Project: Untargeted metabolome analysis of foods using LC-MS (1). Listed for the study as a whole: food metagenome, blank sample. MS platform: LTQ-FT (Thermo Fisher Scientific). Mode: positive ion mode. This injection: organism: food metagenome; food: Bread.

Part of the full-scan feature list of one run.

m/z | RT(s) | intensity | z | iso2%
222.097 | 748 | 3.8e4 | - | -
823.268 | 748 | 2.5e4 | 1 | -
547.187 | 750 | 4.6e4 | 1 | -
601.195 | 750 | 4.3e4 | 1 | -
586.195 | 750 | 4.2e4 | 1 | -
460.145 | 750 | 3.8e4 | - | -
871.293 | 750 | 3.3e4 | 1 | -
690.560 | 750 | 3.3e4 | - | -
394.611 | 750 | 2.2e4 | - | -
911.285 | 752 | 8.5e4 | 1 | -
608.204 | 752 | 7.0e4 | 1 | -
564.213 | 752 | 6.8e4 | 1 | -
548.161 | 752 | 2.7e4 | - | -
789.175 | 752 | 2.4e4 | - | -
889.303 | 754 | 3.7e4 | 1 | -
893.273 | 754 | 2.3e4 | 1 | -
529.176 | 755 | 3.3e4 | - | -
488.082 | 755 | 2.3e4 | - | -
414.045 | 757 | 7.0e4 | - | -
576.098 | 757 | 4.0e4 | - | -
558.087 | 757 | 2.8e4 | - | -
613.837 | 757 | 2.7e4 | - | -
345.177 | 760 | 7.8e4 | 1 | -
1073.337 | 760 | 7.7e4 | 1 | 14
673.218 | 762 | 7.3e4 | 1 | 7
747.195 | 762 | 5.4e4 | 1 | -
446.151 | 762 | 5.1e4 | 1 | -
228.098 | 762 | 4.0e4 | - | -
399.198 | 762 | 3.1e4 | 1 | -
726.266 | 764 | 8.3e4 | 1 | 9
731.195 | 764 | 2.5e4 | 1 | -
282.120 | 765 | 7.4e4 | 1 | -
256.082 | 765 | 5.1e4 | 1 | -
708.225 | 765 | 2.6e4 | - | -
835.248 | 765 | 2.5e4 | 1 | -
585.142 | 767 | 4.8e4 | 1 | -
770.256 | 767 | 4.3e4 | 1 | 10
469.131 | 767 | 4.0e4 | 1 | -
631.184 | 767 | 2.5e4 | - | -
485.199 | 769 | 4.2e4 | 1 | -
701.211 | 769 | 3.7e4 | 1 | -
673.195 | 769 | 3.1e4 | 1 | -
393.136 | 769 | 2.5e4 | - | -
525.179 | 772 | 8.4e4 | 1 | -
829.281 | 772 | 2.7e4 | - | -
1019.366 | 774 | 4.0e4 | 1 | 17
347.094 | 776 | 6.3e4 | - | -
833.252 | 776 | 3.6e4 | 1 | -
965.295 | 784 | 2.7e4 | 1 | -
414.045 | 786 | 6.4e4 | 1 | -
576.098 | 786 | 2.7e4 | 1 | -
857.313 | 789 | 6.2e4 | 1 | 12
879.295 | 789 | 4.5e4 | 1 | 11
280.139 | 789 | 4.0e4 | 1 | -
346.124 | 789 | 3.0e4 | - | -
305.084 | 791 | 5.4e4 | 1 | -
630.187 | 791 | 4.8e4 | 1 | -
1097.339 | 791 | 3.0e4 | 1 | 26
950.321 | 791 | 2.8e4 | 1 | -
690.572 | 791 | 2.4e4 | - | -
400.181 | 793 | 3.7e4 | - | -
1013.317 | 793 | 3.4e4 | 1 | -
622.255 | 793 | 3.2e4 | 1 | -
460.202 | 794 | 6.9e4 | 1 | -
1154.385 | 794 | 3.3e4 | 1 | -
529.176 | 798 | 1.0e5 | 1 | -
564.213 | 798 | 9.0e4 | 1 | -
953.296 | 798 | 5.1e4 | 1 | -
585.142 | 798 | 4.9e4 | 1 | -
1090.404 | 798 | 4.5e4 | - | -
423.090 | 798 | 4.1e4 | 1 | -
298.114 | 798 | 3.3e4 | - | -
1115.349 | 798 | 3.2e4 | 1 | -
911.286 | 798 | 3.2e4 | - | -
995.307 | 800 | 1.2e5 | 1 | -
935.285 | 800 | 5.9e4 | 1 | -
791.243 | 800 | 4.7e4 | - | -
367.123 | 800 | 3.6e4 | - | -
547.187 | 800 | 3.0e4 | - | -
895.293 | 800 | 2.4e4 | - | -
446.152 | 802 | 7.4e4 | - | -
913.304 | 802 | 7.1e4 | 1 | -
717.242 | 802 | 5.1e4 | - | -
777.263 | 802 | 2.8e4 | - | -
592.209 | 803 | 1.1e5 | - | -
499.215 | 803 | 1.1e5 | - | -
1297.431 | 803 | 8.9e4 | 1 | 20
204.123 | 803 | 8.1e4 | - | -
555.189 | 803 | 8.0e4 | - | -
690.513 | 803 | 8.0e4 | - | -
613.792 | 803 | 7.9e4 | - | -
605.138 | 803 | 7.1e4 | - | -
613.810 | 803 | 6.3e4 | - | -
1380.997 | 803 | 6.0e4 | - | -
652.231 | 803 | 6.0e4 | - | -
242.114 | 803 | 5.2e4 | - | -
552.416 | 803 | 5.0e4 | - | -
424.940 | 803 | 4.6e4 | - | -
1104.814 | 803 | 4.5e4 | - | -
394.589 | 803 | 4.4e4 | - | -
460.351 | 803 | 4.2e4 | - | -
204.122 | 803 | 4.1e4 | - | -
525.206 | 803 | 3.8e4 | - | -
773.233 | 803 | 3.6e4 | - | -
502.197 | 803 | 3.5e4 | - | -
394.598 | 803 | 2.9e4 | - | -
733.238 | 803 | 2.6e4 | - | -
552.407 | 803 | 2.5e4 | - | -
481.777 | 803 | 2.5e4 | - | -
957.119 | 803 | 2.3e4 | - | -
962.240 | 805 | 1.2e5 | - | -
747.084 | 805 | 1.1e5 | - | -
612.644 | 805 | 1.1e5 | - | -
967.417 | 805 | 1.0e5 | - | -
668.226 | 805 | 1.0e5 | - | -
229.154 | 805 | 1.0e5 | - | -
516.971 | 805 | 1.0e5 | - | -
748.640 | 805 | 9.6e4 | - | -
789.198 | 805 | 9.6e4 | - | -
959.672 | 805 | 9.6e4 | - | -
561.193 | 805 | 9.4e4 | - | -
563.833 | 805 | 9.0e4 | - | -
1034.342 | 805 | 9.0e4 | 1 | -
552.445 | 805 | 8.9e4 | - | -
560.319 | 805 | 8.6e4 | - | -
430.157 | 805 | 8.4e4 | - | -
1124.107 | 805 | 8.1e4 | - | -
675.748 | 805 | 8.0e4 | - | -
830.279 | 805 | 7.9e4 | - | -
424.961 | 805 | 7.8e4 | - | -
1381.043 | 805 | 7.1e4 | - | -
417.197 | 805 | 6.7e4 | - | -
847.064 | 805 | 6.5e4 | - | -
839.158 | 805 | 6.2e4 | - | -
673.218 | 805 | 6.1e4 | - | -
920.715 | 805 | 6.0e4 | - | -
269.101 | 805 | 6.0e4 | - | -
1104.849 | 805 | 5.9e4 | - | -
662.135 | 805 | 5.9e4 | - | -
533.208 | 805 | 5.7e4 | - | -
800.305 | 805 | 5.6e4 | - | -
613.689 | 805 | 5.4e4 | - | -
483.721 | 805 | 5.3e4 | - | -
502.220 | 805 | 5.3e4 | - | -
966.117 | 805 | 5.2e4 | - | -
518.835 | 805 | 5.0e4 | - | -
695.261 | 805 | 5.0e4 | - | -
1343.872 | 805 | 4.9e4 | - | -
615.791 | 805 | 4.7e4 | - | -
480.489 | 805 | 4.5e4 | - | -
845.075 | 805 | 4.5e4 | - | -
252.108 | 805 | 4.4e4 | - | -
479.848 | 805 | 4.4e4 | - | -
601.231 | 805 | 4.3e4 | - | -
561.631 | 805 | 4.2e4 | - | -
518.088 | 805 | 4.1e4 | - | -
562.510 | 805 | 4.1e4 | - | -
520.713 | 805 | 4.0e4 | - | -
590.193 | 805 | 3.9e4 | - | -
674.480 | 805 | 3.8e4 | - | -
841.121 | 805 | 3.7e4 | - | -
285.096 | 805 | 3.7e4 | - | -
450.504 | 805 | 3.7e4 | - | -
1353.991 | 805 | 3.6e4 | - | -
559.447 | 805 | 3.6e4 | - | -
749.419 | 805 | 3.5e4 | - | -
604.130 | 805 | 3.4e4 | - | -
960.953 | 805 | 3.4e4 | - | -
516.229 | 805 | 3.4e4 | - | -
520.337 | 805 | 3.3e4 | - | -
245.075 | 805 | 3.3e4 | - | -
564.718 | 805 | 3.1e4 | - | -
388.181 | 805 | 3.1e4 | - | -
230.158 | 805 | 3.0e4 | - | -
519.961 | 805 | 2.8e4 | - | -
564.275 | 805 | 2.7e4 | - | -
450.786 | 805 | 2.7e4 | - | -
449.940 | 805 | 2.7e4 | - | -
559.883 | 805 | 2.5e4 | - | -
527.070 | 805 | 2.5e4 | - | -
480.169 | 805 | 2.5e4 | - | -
750.985 | 805 | 2.4e4 | - | -
1118.862 | 805 | 2.3e4 | - | -
550.234 | 805 | 2.3e4 | - | -
789.182 | 806 | 1.1e5 | - | -
269.106 | 806 | 1.0e5 | - | -
677.020 | 806 | 1.0e5 | - | -
552.437 | 806 | 9.4e4 | - | -
1120.605 | 806 | 9.1e4 | - | -
1127.632 | 806 | 8.5e4 | - | -
241.155 | 806 | 8.4e4 | - | -
615.224 | 806 | 8.3e4 | - | -
610.564 | 806 | 7.8e4 | - | -
424.954 | 806 | 7.7e4 | - | -
559.560 | 806 | 7.7e4 | - | -
1122.353 | 806 | 7.5e4 | - | -
576.299 | 806 | 7.1e4 | - | -
481.132 | 806 | 6.8e4 | - | -
518.461 | 806 | 6.7e4 | - | -
559.309 | 806 | 6.7e4 | - | -
846.068 | 806 | 6.5e4 | - | -
1125.867 | 806 | 6.2e4 | - | -
483.071 | 806 | 5.5e4 | - | -
1418.472 | 806 | 5.4e4 | - | -
671.960 | 806 | 5.2e4 | - | -
482.100 | 806 | 5.1e4 | - | -
695.258 | 806 | 5.1e4 | - | -
444.156 | 806 | 4.9e4 | 2 | -
910.305 | 806 | 4.9e4 | - | -
639.235 | 806 | 4.7e4 | - | -
752.248 | 806 | 4.6e4 | - | -
307.102 | 806 | 4.6e4 | - | -
390.176 | 806 | 4.4e4 | - | -
751.769 | 806 | 4.4e4 | - | -
560.756 | 806 | 4.2e4 | - | -
763.283 | 806 | 4.1e4 | - | -
428.141 | 806 | 3.9e4 | - | -
1348.911 | 806 | 3.7e4 | - | -
519.585 | 806 | 3.7e4 | 2 | -
840.138 | 806 | 3.7e4 | - | -
456.207 | 806 | 3.6e4 | - | -
1129.402 | 806 | 3.4e4 | - | -
340.109 | 806 | 3.2e4 | - | -
449.378 | 806 | 3.1e4 | - | -
517.342 | 806 | 3.1e4 | - | -
448.258 | 806 | 2.7e4 | - | -
448.537 | 806 | 2.5e4 | - | -
745.535 | 806 | 2.5e4 | - | -
842.107 | 806 | 2.5e4 | - | -
517.591 | 806 | 2.4e4 | - | -
963.528 | 806 | 2.4e4 | - | -
520.965 | 806 | 2.4e4 | - | -
611.602 | 806 | 2.3e4 | - | -
470.108 | 808 | 7.8e4 | - | -
245.077 | 808 | 7.3e4 | - | -
231.083 | 808 | 6.8e4 | - | -
394.586 | 808 | 5.3e4 | - | -
454.040 | 808 | 4.9e4 | 1 | -
600.073 | 808 | 3.7e4 | - | -
294.155 | 808 | 3.7e4 | - | -
920.686 | 808 | 3.7e4 | - | -
745.744 | 808 | 3.5e4 | - | -
788.267 | 808 | 3.0e4 | - | -
925.336 | 808 | 3.0e4 | - | -
282.120 | 809 | 1.0e5 | - | -
690.524 | 809 | 8.4e4 | - | -
613.801 | 809 | 7.9e4 | - | -
789.166 | 809 | 6.3e4 | - | -
552.428 | 809 | 5.2e4 | - | -
424.948 | 809 | 4.4e4 | - | -
394.594 | 809 | 4.2e4 | - | -
282.118 | 809 | 4.0e4 | - | -
460.359 | 809 | 3.8e4 | - | -
699.232 | 809 | 2.9e4 | - | -
597.200 | 809 | 2.7e4 | - | -
329.084 | 811 | 7.8e4 | - | -
537.179 | 811 | 3.1e4 | - | -
613.779 | 811 | 2.8e4 | - | -
507.093 | 811 | 2.6e4 | - | -
690.498 | 811 | 2.5e4 | - | -
424.942 | 812 | 2.5e4 | - | -
442.077 | 814 | 3.2e4 | - | -
289.090 | 815 | 2.5e4 | - | -
231.084 | 819 | 5.4e4 | - | -
363.126 | 830 | 2.7e4 | - | -
365.105 | 859 | 1.2e5 | - | -
360.150 | 859 | 2.8e4 | - | -
527.158 | 880 | 7.7e4 | 1 | 4
991.333 | 917 | 2.7e4 | 1 | 14
289.089 | 986 | 3.3e4 | - | -
689.210 | 1034 | 5.3e4 | 1 | 6
707.221 | 1103 | 2.7e4 | 1 | -
455.188 | 1118 | 2.6e4 | 1 | -
226.127 | 1123 | 2.6e4 | - | -
690.526 | 1123 | 2.3e4 | - | -
444.156 | 1125 | 8.3e4 | 2 | -
663.143 | 1125 | 5.3e4 | 1 | -
564.213 | 1125 | 5.2e4 | 1 | -
231.082 | 1125 | 5.1e4 | 1 | -
662.135 | 1125 | 4.9e4 | - | -
454.040 | 1125 | 4.7e4 | - | -
470.108 | 1125 | 4.3e4 | - | -
358.153 | 1125 | 4.1e4 | - | -
529.176 | 1125 | 4.0e4 | - | -
691.229 | 1125 | 3.4e4 | - | -
709.240 | 1125 | 3.1e4 | - | -
726.265 | 1125 | 2.8e4 | - | -
423.111 | 1125 | 2.5e4 | - | -
569.182 | 1127 | 9.1e4 | - | -
649.218 | 1127 | 7.9e4 | 1 | -
258.108 | 1127 | 7.5e4 | - | -
499.214 | 1127 | 7.1e4 | 1 | -
231.083 | 1127 | 7.0e4 | 1 | -
229.154 | 1127 | 6.0e4 | 1 | -
430.157 | 1127 | 5.6e4 | - | -
245.075 | 1127 | 5.1e4 | - | -
843.093 | 1127 | 5.0e4 | - | -
913.303 | 1127 | 4.8e4 | 1 | -
613.814 | 1127 | 4.8e4 | - | -
964.821 | 1127 | 4.7e4 | - | -
562.070 | 1127 | 4.7e4 | - | -
517.715 | 1127 | 4.5e4 | - | -
519.210 | 1127 | 4.5e4 | 1 | -
770.257 | 1127 | 4.4e4 | - | -
750.201 | 1127 | 4.2e4 | - | -
614.738 | 1127 | 4.2e4 | - | -
242.113 | 1127 | 4.1e4 | - | -
562.950 | 1127 | 4.1e4 | - | -
229.153 | 1127 | 4.0e4 | 1 | -
1120.607 | 1127 | 3.9e4 | - | -
612.644 | 1127 | 3.8e4 | - | -
516.971 | 1127 | 3.7e4 | - | -
331.150 | 1127 | 3.7e4 | - | -
747.085 | 1127 | 3.7e4 | - | -
677.019 | 1127 | 3.6e4 | - | -
1124.108 | 1127 | 3.5e4 | - | -
789.184 | 1127 | 3.5e4 | - | -
561.194 | 1127 | 3.4e4 | - | -
748.640 | 1127 | 3.4e4 | - | -
1127.631 | 1127 | 3.3e4 | - | -
959.673 | 1127 | 3.3e4 | - | -
978.352 | 1127 | 3.1e4 | - | -
441.154 | 1127 | 3.1e4 | - | -
560.319 | 1127 | 3.0e4 | - | -
289.092 | 1127 | 3.0e4 | - | -
675.747 | 1127 | 2.9e4 | - | -
811.271 | 1127 | 2.9e4 | 1 | -
563.832 | 1127 | 2.8e4 | - | -
552.434 | 1127 | 2.7e4 | - | -
1122.354 | 1127 | 2.6e4 | - | -
874.340 | 1127 | 2.6e4 | - | -
1019.366 | 1127 | 2.4e4 | - | -
483.220 | 1127 | 2.4e4 | 2 | -
1125.866 | 1127 | 2.4e4 | - | -
481.132 | 1127 | 2.3e4 | - | -
610.564 | 1127 | 2.3e4 | - | -
846.067 | 1127 | 2.3e4 | - | -
847.063 | 1127 | 2.2e4 | - | -
550.234 | 1128 | 1.2e5 | 1 | -
695.260 | 1128 | 9.5e4 | 1 | -
555.189 | 1128 | 9.4e4 | 1 | -
592.210 | 1128 | 7.3e4 | 1 | -
515.209 | 1128 | 6.9e4 | 1 | -
533.207 | 1128 | 6.7e4 | 1 | -
777.277 | 1128 | 5.0e4 | - | -
857.313 | 1128 | 4.9e4 | 1 | -
615.224 | 1128 | 4.5e4 | - | -
690.516 | 1128 | 4.4e4 | - | -
613.800 | 1128 | 4.4e4 | - | -
962.240 | 1128 | 4.3e4 | - | -
446.152 | 1128 | 4.1e4 | - | -
990.351 | 1128 | 3.9e4 | - | -
717.242 | 1128 | 3.9e4 | - | -
925.337 | 1128 | 3.6e4 | 1 | -
967.416 | 1128 | 3.3e4 | - | -
552.422 | 1128 | 3.2e4 | - | -
789.158 | 1128 | 3.1e4 | - | -
587.193 | 1128 | 2.8e4 | - | -
500.197 | 1128 | 2.5e4 | - | -
286.103 | 1128 | 2.4e4 | - | -
424.940 | 1128 | 2.4e4 | - | -
733.239 | 1128 | 2.3e4 | - | -
394.588 | 1128 | 2.2e4 | - | -
673.217 | 1130 | 2.7e4 | - | -
329.084 | 1131 | 2.3e4 | - | -
294.154 | 1134 | 2.3e4 | 1 | -
307.102 | 1136 | 2.4e4 | - | -
476.198 | 1138 | 5.5e4 | 1 | -
690.537 | 1138 | 2.5e4 | - | -
268.100 | 1139 | 1.1e5 | 1 | 25
574.199 | 1139 | 6.2e4 | 1 | -
610.220 | 1141 | 1.0e5 | 1 | -
269.101 | 1141 | 5.3e4 | 1 | -
772.273 | 1141 | 4.2e4 | - | -
934.326 | 1141 | 3.8e4 | 1 | -
552.228 | 1143 | 4.5e4 | - | -
613.819 | 1143 | 2.8e4 | - | -
736.251 | 1143 | 2.2e4 | - | -
502.249 | 1145 | 1.2e5 | 1 | -
763.284 | 1146 | 1.0e5 | 1 | 7
393.136 | 1146 | 5.8e4 | 1 | -
741.302 | 1146 | 4.8e4 | 1 | -
388.181 | 1146 | 4.7e4 | 1 | -
735.252 | 1148 | 3.6e4 | 1 | -
645.257 | 1148 | 2.3e4 | 1 | -
527.158 | 1153 | 2.4e4 | 1 | -
360.150 | 1155 | 2.5e4 | 1 | -
365.105 | 1161 | 3.9e4 | 1 | -
648.196 | 1168 | 2.4e4 | 1 | -
294.155 | 1172 | 2.5e4 | 1 | -
589.172 | 1172 | 2.4e4 | - | -
788.268 | 1175 | 4.1e4 | 1 | 9
850.283 | 1175 | 3.4e4 | 1 | -
284.095 | 1177 | 4.2e4 | - | -
950.321 | 1177 | 2.7e4 | 1 | 12
1133.373 | 1177 | 2.7e4 | 1 | 21
626.214 | 1177 | 2.7e4 | 1 | -
269.088 | 1181 | 6.4e4 | 1 | -
269.088 | 1184 | 4.9e4 | 1 | -
520.189 | 1184 | 3.9e4 | 1 | -
